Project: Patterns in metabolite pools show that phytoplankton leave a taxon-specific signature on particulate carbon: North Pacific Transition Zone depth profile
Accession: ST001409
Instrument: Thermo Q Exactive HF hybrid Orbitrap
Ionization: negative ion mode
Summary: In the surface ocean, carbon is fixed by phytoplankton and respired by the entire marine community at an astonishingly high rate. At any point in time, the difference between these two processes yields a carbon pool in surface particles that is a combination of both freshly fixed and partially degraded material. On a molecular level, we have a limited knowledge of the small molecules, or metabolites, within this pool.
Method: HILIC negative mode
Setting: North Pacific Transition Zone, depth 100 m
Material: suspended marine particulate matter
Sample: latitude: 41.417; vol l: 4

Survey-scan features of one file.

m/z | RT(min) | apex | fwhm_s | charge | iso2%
215.056 | 11.27 | 9.8e4 | 13 | - | -
222.792 | 11.27 | 7.3e4 | 5 | - | -
157.015 | 11.27 | 6.2e4 | 8 | - | -
227.561 | 11.29 | 1.4e5 | 17 | - | -
96.921 | 11.29 | 1.1e5 | 13 | - | -
98.024 | 11.29 | 8.9e4 | 15 | - | -
138.019 | 11.29 | 8.4e4 | 20 | - | -
237.125 | 11.30 | 1.7e5 | 100 | - | -
107.035 | 11.33 | 4.8e5 | 7 | - | -
145.051 | 11.33 | 3.1e5 | 17 | - | -
131.035 | 11.33 | 1.5e5 | 7 | - | -
163.062 | 11.33 | 1.4e5 | 21 | - | -
136.051 | 11.33 | 1.3e5 | 13 | - | -
92.024 | 11.33 | 1.1e5 | 11 | - | -
134.035 | 11.33 | 1.0e5 | 12 | - | -
254.882 | 11.33 | 7.9e4 | 5 | - | -
213.784 | 11.35 | 2.4e5 | 22 | - | -
171.067 | 11.35 | 9.3e4 | 6 | - | -
61.027 | 11.37 | 2.0e5 | 10 | - | -
211.786 | 11.37 | 1.3e5 | 23 | - | -
226.010 | 11.37 | 5.4e4 | 7 | - | -
227.564 | 11.38 | 1.9e5 | 27 | - | -
61.998 | 11.38 | 1.2e5 | 8 | - | -
249.971 | 11.38 | 9.6e4 | 22 | - | -
76.969 | 11.38 | 8.9e4 | 7 | - | -
95.979 | 11.40 | 9.0e4 | 16 | - | -
256.237 | 11.41 | 7.8e4 | 13 | - | -
135.894 | 11.43 | 2.3e5 | 12 | - | -
173.045 | 11.43 | 1.0e5 | 32 | - | -
173.828 | 11.45 | 2.3e5 | 9 | - | -
350.868 | 11.46 | 7.2e4 | 16 | - | -
168.050 | 11.48 | 1.2e5 | 24 | - | -
143.034 | 11.49 | 8.6e4 | 21 | - | -
61.027 | 11.51 | 2.3e5 | 31 | - | -
61.017 | 11.51 | 2.1e5 | 12 | - | -
128.034 | 11.51 | 8.6e4 | 17 | - | -
85.028 | 11.51 | 8.6e4 | 8 | - | -
126.935 | 11.51 | 7.4e4 | 9 | - | -
107.043 | 11.51 | 7.0e4 | 7 | - | -
60.870 | 11.52 | 4.5e5 | 14 | - | -
117.018 | 11.52 | 9.5e4 | 39 | - | -
283.265 | 11.54 | 3.4e5 | 133 | - | -
86.024 | 11.54 | 8.9e4 | 6 | - | -
76.958 | 11.54 | 8.7e4 | 6 | - | -
247.061 | 11.55 | 1.1e5 | 13 | - | -
100.960 | 11.55 | 1.1e5 | 4 | - | -
83.024 | 11.57 | 4.5e5 | 7 | - | -
109.040 | 11.57 | 3.2e5 | 10 | - | -
92.024 | 11.57 | 2.1e5 | 4 | - | -
91.029 | 11.57 | 1.8e5 | 9 | - | -
148.051 | 11.57 | 1.4e5 | 32 | - | -
134.035 | 11.57 | 1.3e5 | 10 | - | -
120.056 | 11.57 | 1.1e5 | 18 | - | -
159.067 | 11.57 | 1.1e5 | 18 | - | -
121.051 | 11.57 | 8.8e4 | 30 | - | -
110.035 | 11.57 | 5.6e4 | 9 | - | -
184.007 | 11.58 | 7.9e4 | 7 | - | -
133.051 | 11.58 | 7.1e4 | 7 | - | -
118.903 | 11.60 | 1.4e5 | 110 | - | -
256.237 | 11.60 | 9.8e4 | 14 | - | -
61.036 | 11.63 | 1.9e5 | 24 | - | -
416.146 | 11.65 | 1.2e5 | 7 | - | -
143.071 | 11.65 | 9.3e4 | 44 | - | -
435.074 | 11.66 | 4.4e5 | 12 | - | -
433.076 | 11.66 | 4.2e5 | 10 | - | -
390.120 | 11.68 | 1.7e5 | 9 | - | -
449.083 | 11.68 | 1.0e5 | 12 | - | -
249.970 | 11.68 | 9.0e4 | 11 | - | -
352.147 | 11.69 | 3.6e5 | 10 | - | -
411.109 | 11.69 | 1.7e5 | 13 | - | -
145.061 | 11.69 | 1.6e5 | 10 | - | -
377.086 | 11.69 | 1.5e5 | 10 | - | -
101.035 | 11.69 | 1.4e5 | 48 | - | -
447.086 | 11.69 | 1.4e5 | 8 | - | -
399.156 | 11.69 | 1.3e5 | 9 | - | -
350.868 | 11.69 | 9.1e4 | 5 | - | -
355.155 | 11.69 | 8.2e4 | 6 | - | -
126.935 | 11.69 | 7.9e4 | 17 | - | -
60.957 | 11.71 | 1.8e5 | 17 | - | -
61.003 | 11.71 | 1.6e5 | 11 | - | -
61.009 | 11.72 | 1.5e5 | 31 | - | -
341.109 | 11.72 | 9.9e4 | 10 | - | -
145.051 | 11.75 | 1.8e5 | 8 | - | -
64.000 | 11.75 | 1.1e5 | 14 | - | -
85.028 | 11.77 | 8.8e4 | 12 | - | -
118.951 | 11.77 | 7.5e4 | 18 | - | -
96.959 | 11.78 | 2.9e5 | 8 | - | -
60.948 | 11.80 | 2.7e5 | 48 | - | -
61.037 | 11.80 | 1.0e5 | 15 | - | -
168.050 | 11.82 | 1.4e5 | 15 | - | -
227.561 | 11.83 | 1.8e5 | 34 | - | -
61.998 | 11.83 | 1.7e5 | 11 | - | -
167.057 | 11.83 | 1.4e5 | 165 | - | -
129.018 | 11.85 | 1.6e5 | 13 | - | -
134.035 | 11.85 | 7.4e4 | 6 | - | -
140.919 | 11.86 | 2.8e5 | 86 | - | -
249.977 | 11.86 | 2.6e5 | 140 | - | -
95.979 | 11.86 | 1.2e5 | 9 | - | -
136.877 | 11.86 | 8.1e4 | 9 | - | -
224.013 | 11.88 | 2.0e5 | 23 | - | -
103.039 | 11.92 | 4.0e5 | 83 | - | -
217.779 | 11.92 | 7.2e4 | 9 | - | -
227.565 | 11.94 | 1.7e5 | 6 | - | -
168.050 | 11.94 | 1.3e5 | 94 | - | -
222.915 | 11.94 | 1.3e5 | 24 | - | -
60.975 | 11.94 | 1.1e5 | 6 | - | -
126.903 | 11.94 | 7.5e4 | 11 | - | -
61.036 | 11.95 | 1.9e5 | 30 | - | -
117.018 | 11.95 | 9.7e4 | 9 | - | -
127.896 | 11.97 | 3.2e5 | 181 | - | -
138.875 | 11.97 | 1.1e5 | 17 | - | -
280.874 | 11.97 | 9.2e4 | 9 | - | -
206.047 | 11.99 | 1.6e5 | 34 | - | -
162.960 | 12.00 | 8.5e4 | 17 | - | -
116.928 | 12.02 | 4.8e5 | 9 | - | -
74.961 | 12.03 | 2.4e5 | 60 | - | -
215.782 | 12.03 | 1.6e5 | 44 | - | -
116.934 | 12.05 | 4.0e5 | 69 | - | -
60.957 | 12.05 | 2.9e5 | 69 | - | -
138.019 | 12.05 | 9.2e4 | 13 | - | -
284.268 | 12.05 | 8.4e4 | 9 | - | -
61.027 | 12.07 | 3.0e5 | 30 | - | -
91.039 | 12.07 | 1.0e5 | 18 | - | -
180.926 | 12.07 | 9.4e4 | 10 | - | -
227.564 | 12.08 | 1.6e5 | 26 | - | -
339.905 | 12.10 | 1.4e5 | 43 | - | -
60.975 | 12.10 | 1.3e5 | 20 | - | -
143.071 | 12.10 | 1.1e5 | 12 | - | -
102.055 | 12.13 | 1.2e5 | 10 | - | -
60.974 | 12.16 | 1.7e5 | 13 | - | -
61.036 | 12.16 | 1.2e5 | 14 | - | -
61.005 | 12.17 | 1.0e5 | 4 | - | -
213.073 | 12.17 | 7.9e4 | 4 | - | -
136.891 | 12.19 | 4.1e5 | 5 | - | -
83.024 | 12.19 | 3.2e5 | 16 | - | -
211.786 | 12.19 | 1.9e5 | 20 | - | -
226.054 | 12.19 | 1.0e5 | 10 | - | -
174.889 | 12.21 | 4.7e5 | 9 | - | -
373.024 | 12.22 | 2.2e5 | 12 | - | -
74.024 | 12.22 | 1.4e5 | 10 | - | -
70.945 | 12.22 | 1.3e5 | 15 | - | -
88.003 | 12.22 | 1.2e5 | 37 | - | -
82.029 | 12.22 | 1.0e5 | 8 | - | -
145.051 | 12.24 | 4.6e5 | 4 | - | -
91.029 | 12.24 | 2.9e5 | 4 | - | -
157.051 | 12.24 | 2.8e5 | 6 | - | -
120.056 | 12.24 | 2.3e5 | 7 | - | -
163.062 | 12.24 | 2.1e5 | 6 | - | -
92.024 | 12.24 | 2.1e5 | 8 | - | -
409.001 | 12.24 | 1.9e5 | 11 | - | -
186.078 | 12.24 | 1.7e5 | 8 | - | -
136.051 | 12.24 | 1.5e5 | 20 | - | -
110.035 | 12.24 | 1.0e5 | 7 | - | -
213.784 | 12.25 | 2.6e5 | 17 | - | -
157.015 | 12.25 | 9.8e4 | 47 | - | -
156.943 | 12.31 | 1.6e5 | 15 | - | -
91.039 | 12.31 | 8.4e4 | 18 | - | -
138.875 | 12.31 | 7.2e4 | 9 | - | -
61.005 | 12.33 | 1.2e5 | 13 | - | -
71.013 | 12.35 | 2.4e5 | 10 | - | -
143.071 | 12.35 | 9.7e4 | 8 | - | -
80.011 | 12.36 | 1.2e5 | 12 | - | -
222.915 | 12.38 | 1.2e5 | 8 | - | -
60.978 | 12.38 | 1.2e5 | 13 | - | -
180.926 | 12.38 | 1.0e5 | 17 | - | -
105.045 | 12.41 | 9.5e4 | 7 | - | -
213.073 | 12.41 | 8.8e4 | 13 | - | -
161.045 | 12.42 | 1.1e5 | 17 | - | -
129.055 | 12.44 | 1.6e5 | 33 | - | -
134.035 | 12.44 | 1.3e5 | 9 | - | -
171.067 | 12.44 | 1.1e5 | 10 | - | -
81.045 | 12.44 | 9.3e4 | 9 | - | -
171.139 | 12.45 | 1.4e5 | 132 | - | -
138.019 | 12.45 | 9.0e4 | 15 | - | -
122.035 | 12.47 | 1.0e5 | 9 | - | -
199.170 | 12.47 | 8.4e4 | 18 | - | -
102.055 | 12.50 | 3.0e5 | 8 | - | -
128.034 | 12.50 | 2.6e5 | 9 | - | -
500.204 | 12.50 | 2.0e5 | 6 | - | -
416.146 | 12.50 | 1.5e5 | 6 | - | -
138.859 | 12.51 | 7.8e4 | 6 | - | -
435.074 | 12.53 | 3.0e5 | 10 | - | -
375.132 | 12.53 | 2.1e5 | 14 | - | -
204.004 | 12.53 | 1.6e5 | 5 | - | -
350.868 | 12.53 | 1.2e5 | 18 | - | -
388.123 | 12.55 | 4.2e5 | 10 | - | -
352.147 | 12.55 | 3.7e5 | 10 | - | -
433.076 | 12.55 | 3.5e5 | 11 | - | -
168.027 | 12.55 | 2.0e5 | 7 | - | -
390.120 | 12.55 | 1.3e5 | 10 | - | -
60.974 | 12.55 | 1.3e5 | 28 | - | -
411.109 | 12.56 | 1.8e5 | 13 | - | -
117.018 | 12.56 | 8.1e4 | 17 | - | -
142.916 | 12.59 | 3.0e5 | 106 | - | -
64.000 | 12.59 | 1.1e5 | 8 | - | -
449.083 | 12.59 | 9.3e4 | 9 | - | -
88.003 | 12.61 | 1.1e5 | 16 | - | -
60.948 | 12.64 | 2.5e5 | 20 | - | -
124.051 | 12.65 | 1.2e5 | 27 | - | -
213.073 | 12.67 | 1.2e5 | 26 | - | -
